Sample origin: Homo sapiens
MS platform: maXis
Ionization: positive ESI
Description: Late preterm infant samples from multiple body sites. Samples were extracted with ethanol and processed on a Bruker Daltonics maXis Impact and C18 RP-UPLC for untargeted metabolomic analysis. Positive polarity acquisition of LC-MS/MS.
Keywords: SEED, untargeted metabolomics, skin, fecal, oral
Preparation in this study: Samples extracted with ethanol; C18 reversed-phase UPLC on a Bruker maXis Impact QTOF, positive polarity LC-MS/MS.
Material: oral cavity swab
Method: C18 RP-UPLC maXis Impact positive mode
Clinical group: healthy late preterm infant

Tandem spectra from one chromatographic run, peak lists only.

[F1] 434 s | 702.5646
(133.092 100); (177.120 56); (702.566 49); (89.064 40); (685.539 28); (221.148 15); (503.330 10); (85.105 10); (315.302 10); (686.541 10); (134.095 9); (127.154 7); (265.175 7); (113.138 6); (117.097 6); (271.275 5); (183.219 5); (175.103 5); (99.121 5); (131.076 4); (178.124 4); (87.048 4); (227.247 4)

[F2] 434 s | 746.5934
(133.092 100); (746.594 62); (177.120 51); (89.064 47); (729.567 28); (221.148 17); (85.105 12); (730.571 11); (315.303 10); (547.355 8); (117.095 8); (127.154 8); (113.137 7); (271.276 7); (134.095 7); (131.077 6); (99.121 6); (178.124 6); (111.121 5); (265.177 5); (87.048 5); (161.125 5); (175.104 4); (71.089 4); (183.217 4)

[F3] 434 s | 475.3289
(475.327 100); (473.365 84); (472.317 49); (472.821 38); (473.325 22); (133.092 16); (89.064 12); (177.119 6); (450.307 4); (277.105 4); (144.084 4); (102.073 3)

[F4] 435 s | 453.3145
(453.312 100); (450.304 97); (450.806 76); (89.064 24); (133.093 23); (451.309 19); (251.090 15); (177.120 11); (428.290 9); (277.108 8); (207.062 8); (428.795 7); (124.085 6); (451.805 5); (321.135 5); (233.081 5); (161.068 4); (225.074 4); (275.117 4)

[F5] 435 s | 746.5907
(133.091 100); (746.591 61); (177.119 55); (89.064 49); (729.565 24); (221.147 16); (85.105 12); (730.569 10); (113.137 10); (134.095 9); (315.301 9); (127.154 8); (271.273 8); (117.095 7); (547.350 7); (265.175 6); (309.203 6); (183.218 6); (99.121 5); (178.121 5); (131.076 5); (175.103 4); (71.090 4); (87.048 4)

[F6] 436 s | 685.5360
(133.091 100); (89.064 59); (177.119 43); (85.105 16); (221.148 11); (683.461 10); (117.097 8); (71.089 6); (127.153 6); (99.121 6); (134.094 6); (113.137 5); (362.246 5); (178.122 5); (131.075 5); (87.050 5); (175.103 4)

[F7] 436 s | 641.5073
(133.091 100); (89.063 55); (177.119 43); (85.105 17); (639.431 9); (221.146 8); (117.096 8); (127.155 7); (134.095 6); (459.299 6); (71.089 5); (87.048 5); (113.138 5); (131.076 5); (315.304 4); (90.067 4)

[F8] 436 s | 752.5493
(751.547 100); (752.550 37)

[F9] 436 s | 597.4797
(133.091 100); (89.063 74); (177.120 40); (85.105 16); (595.400 11); (381.108 10); (134.095 9); (415.270 8); (221.147 7); (233.086 7); (149.065 7); (371.244 6); (113.137 6); (163.082 6); (117.097 6); (111.122 5); (178.120 5); (71.089 5); (127.153 5); (340.233 5); (428.289 5); (99.121 5); (183.218 5); (318.220 4)

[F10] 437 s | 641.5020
(133.090 100); (89.063 67); (177.118 48); (85.104 16); (221.144 8); (134.094 7); (113.135 7); (99.120 6); (71.089 6); (639.424 6); (117.094 6); (362.244 6); (111.121 5); (406.269 5); (641.498 5); (127.153 5); (87.046 5); (315.299 4); (607.370 4)

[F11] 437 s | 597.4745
(133.090 100); (89.063 64); (177.117 40); (85.105 17); (595.397 8); (117.095 6); (134.094 6); (71.089 6); (221.146 5); (415.269 5); (113.136 4); (87.048 4)

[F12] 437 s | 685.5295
(133.090 100); (89.063 56); (177.117 46); (221.146 13); (85.104 12); (117.095 7); (99.120 6); (127.152 6); (113.136 6); (503.322 5); (315.299 5); (134.092 5); (271.269 5); (227.244 5); (685.530 5); (651.398 4); (87.047 4); (111.118 4); (183.217 4)

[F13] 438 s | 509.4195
(133.090 100); (89.063 95); (177.117 37); (507.344 29); (85.104 27); (327.211 12); (71.088 12); (111.118 10); (283.183 8); (274.187 7); (333.198 7); (340.229 7); (99.120 6); (134.092 6); (289.169 6); (296.201 6); (83.089 5); (113.137 5); (90.064 5); (221.147 5); (375.209 4); (131.074 4); (415.201 4)

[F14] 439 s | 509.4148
(133.089 100); (89.062 85); (177.116 33); (85.104 25); (71.089 20); (507.340 12); (333.195 9); (327.207 7); (274.185 7); (178.120 7); (134.093 7); (239.152 6); (221.143 6); (296.193 5); (97.104 5); (113.135 5); (117.092 5); (340.221 5); (90.066 5); (289.167 5); (131.073 5); (283.181 4); (99.118 4); (107.073 4); (111.117 4)

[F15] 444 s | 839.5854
(839.586 100); (133.089 1); (89.062 1); (177.115 1); (836.635 1); (835.641 1)

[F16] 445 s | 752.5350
(751.532 100); (752.536 38)

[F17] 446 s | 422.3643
(89.062 100); (133.089 77); (274.187 39); (85.104 30); (239.154 26); (177.118 23); (71.088 20); (180.993 10); (134.092 9); (195.127 7); (387.231 6); (151.101 6); (252.174 6); (111.119 6); (86.106 6); (95.088 5); (99.119 5); (153.000 5); (90.065 5); (205.019 5); (69.071 5); (107.071 5); (72.090 4)

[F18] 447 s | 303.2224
(89.025 100); (145.089 22); (71.015 20); (99.011 6)

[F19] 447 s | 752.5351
(751.532 100); (752.536 39)

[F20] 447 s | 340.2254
(340.226 100); (105.035 30); (277.102 26); (207.058 26); (251.085 26); (163.079 22); (233.073 21); (318.212 16); (161.068 13); (163.031 11); (321.128 10); (181.042 9); (227.108 9); (249.123 9); (189.048 8); (183.082 8); (298.281 6); (318.713 5); (225.068 5); (295.112 5); (205.095 5); (252.088 4); (275.195 4); (139.053 4); (303.117 4); (147.014 3); (280.270 3); (319.218 3); (278.109 3); (274.185 3); (259.091 3); (252.171 3); (296.199 2); (145.022 2); (174.074 2); (148.060 2)

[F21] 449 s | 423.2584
(180.993 100); (152.998 41); (162.982 32); (199.004 16); (134.987 10); (237.057 5); (181.997 4)

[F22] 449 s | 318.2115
(318.212 100); (251.087 42); (277.100 31); (207.058 31); (149.063 31); (150.067 28); (233.073 22); (163.032 19); (161.068 15); (181.041 13); (183.082 13); (227.108 12); (296.198 11); (105.036 10); (189.047 9); (205.097 9); (225.069 9); (145.020 6); (278.102 6); (106.040 5); (252.092 5); (274.185 4); (139.052 4); (89.023 4); (275.193 4); (119.005 3); (247.091 3); (259.092 3); (100.994 3); (151.067 3); (295.110 3); (160.065 3); (174.080 3); (303.117 3); (93.076 2); (199.053 2)

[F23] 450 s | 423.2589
(180.993 100); (152.998 46); (162.983 35); (199.004 16); (134.987 11); (181.997 5); (237.057 4)

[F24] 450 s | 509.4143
(133.089 100); (89.062 89); (296.198 81); (177.115 36); (296.700 22); (85.104 19); (327.205 10); (71.088 9); (134.092 7); (183.215 7); (274.183 7); (507.319 7); (297.202 6); (117.094 4); (283.179 4); (127.150 4); (239.155 4); (99.119 4)

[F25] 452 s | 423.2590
(180.993 100); (152.998 52); (162.983 37); (199.004 17); (134.987 11); (181.997 4); (89.062 4)

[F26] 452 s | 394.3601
(195.127 100); (89.062 93); (133.088 74); (85.103 40); (151.099 18); (230.158 16); (377.332 16); (177.114 16); (252.170 11); (157.104 11); (71.089 10); (249.044 9); (147.040 9); (293.076 8); (205.018 8); (233.074 7); (145.104 6); (378.335 6); (277.098 5); (107.073 5); (148.057 5); (113.136 5); (179.005 5); (337.101 4); (83.091 4)

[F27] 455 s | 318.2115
(318.212 100); (251.084 46); (207.057 34); (149.063 26); (233.073 23); (277.101 22); (161.068 21); (163.030 19); (296.201 16); (105.035 15); (150.066 15); (227.109 14); (181.042 13); (205.093 13); (189.046 11); (183.081 10); (225.068 9); (148.060 7); (139.054 6); (145.018 6); (296.702 6); (106.038 5); (252.094 5); (274.186 4); (275.194 4); (301.213 3); (234.077 3); (252.174 3); (259.090 3); (295.107 3); (174.074 3); (278.105 3); (293.203 3); (119.004 2); (303.118 2); (230.158 2)

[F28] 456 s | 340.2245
(340.226 100); (105.036 65); (163.079 65); (251.085 42); (277.102 29); (207.058 28); (318.208 22); (233.075 20); (183.081 17); (161.068 17); (249.124 14); (227.109 14); (321.126 13); (163.030 13); (205.094 11); (189.048 10); (225.068 10); (338.116 8); (181.041 7); (318.713 6); (145.018 6); (303.116 5); (259.089 5); (139.055 4); (319.219 4); (174.074 3); (275.191 3); (196.089 3); (295.109 3); (278.111 3)

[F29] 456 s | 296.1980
(296.199 100); (207.057 72); (251.084 70); (161.068 48); (233.073 36); (163.030 36); (277.100 36); (205.095 34); (183.081 33); (181.041 32); (189.047 21); (139.054 19); (145.021 17); (225.069 17); (274.184 13); (126.047 12); (119.003 9); (252.086 7); (275.196 7); (148.059 7); (208.063 6); (278.103 5); (137.015 5); (100.994 5); (206.095 4); (207.020 4); (252.173 4); (257.186 3); (160.061 3); (231.059 3); (161.016 3); (253.085 3)

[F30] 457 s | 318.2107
(149.063 100); (318.212 95); (150.065 61); (251.084 55); (105.035 40); (277.102 39); (207.058 36); (161.066 23); (227.108 23); (233.075 20); (205.096 19); (181.039 15); (163.030 14); (106.039 14); (189.048 9); (183.078 8); (296.200 8); (225.061 8); (278.101 7); (131.004 7); (296.702 6); (145.105 6); (275.186 6); (295.105 5)

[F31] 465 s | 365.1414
(365.141 100); (243.102 7); (105.034 6); (215.024 5)

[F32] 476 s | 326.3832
(326.382 100); (186.225 22); (184.207 4); (187.229 2)

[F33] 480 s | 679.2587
(365.140 100); (677.488 85); (337.108 49); (366.142 20); (338.110 10); (367.144 4)

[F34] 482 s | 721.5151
(721.515 100); (719.464 1); (133.086 1); (337.113 1); (718.479 1); (718.525 1); (89.062 1); (479.264 1); (411.364 1); (184.073 1)

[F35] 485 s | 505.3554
(505.356 100); (502.385 20); (503.386 8); (337.167 2); (377.198 1); (156.080 1)

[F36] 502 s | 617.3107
(617.311 100); (315.099 32); (540.013 25); (269.137 23); (389.173 15); (259.035 12); (615.443 12); (179.070 11); (561.248 10); (477.992 10); (614.435 10); (475.996 8); (331.093 8); (275.032 7); (333.111 7); (543.238 7); (167.069 6); (317.177 6); (558.025 5); (316.104 5); (487.171 5); (177.031 5); (393.972 5); (415.974 4); (455.989 4); (515.243 4); (562.258 3); (613.921 3); (195.063 3); (351.145 3); (315.063 3); (270.142 3); (331.952 3); (337.105 3); (615.356 2); (517.267 2)

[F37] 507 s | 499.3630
(499.364 100); (496.573 12); (497.378 8); (497.577 3); (497.325 2); (95.088 2)

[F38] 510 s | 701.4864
(701.486 100); (310.284 2); (699.474 2); (311.287 1); (365.146 1); (337.105 1); (309.285 1); (133.086 1); (184.076 1); (401.232 1); (698.459 1)

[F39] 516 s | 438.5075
(438.506 100); (311.273 12); (173.134 6); (312.280 4); (423.327 3); (123.117 3); (109.101 2); (186.223 2); (270.314 2); (227.181 2); (159.116 2)

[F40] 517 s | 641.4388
(641.440 100); (325.200 9); (337.107 8); (639.437 4); (117.093 3); (447.295 3); (305.157 3); (338.113 2); (638.440 2); (389.259 2); (505.344 2); (313.201 2); (175.134 2); (638.416 2); (233.178 2); (563.379 2); (621.422 2); (186.125 1); (326.202 1); (157.103 1); (297.284 1); (345.206 1); (638.922 1); (331.214 1); (118.095 1); (622.423 1); (321.251 1)
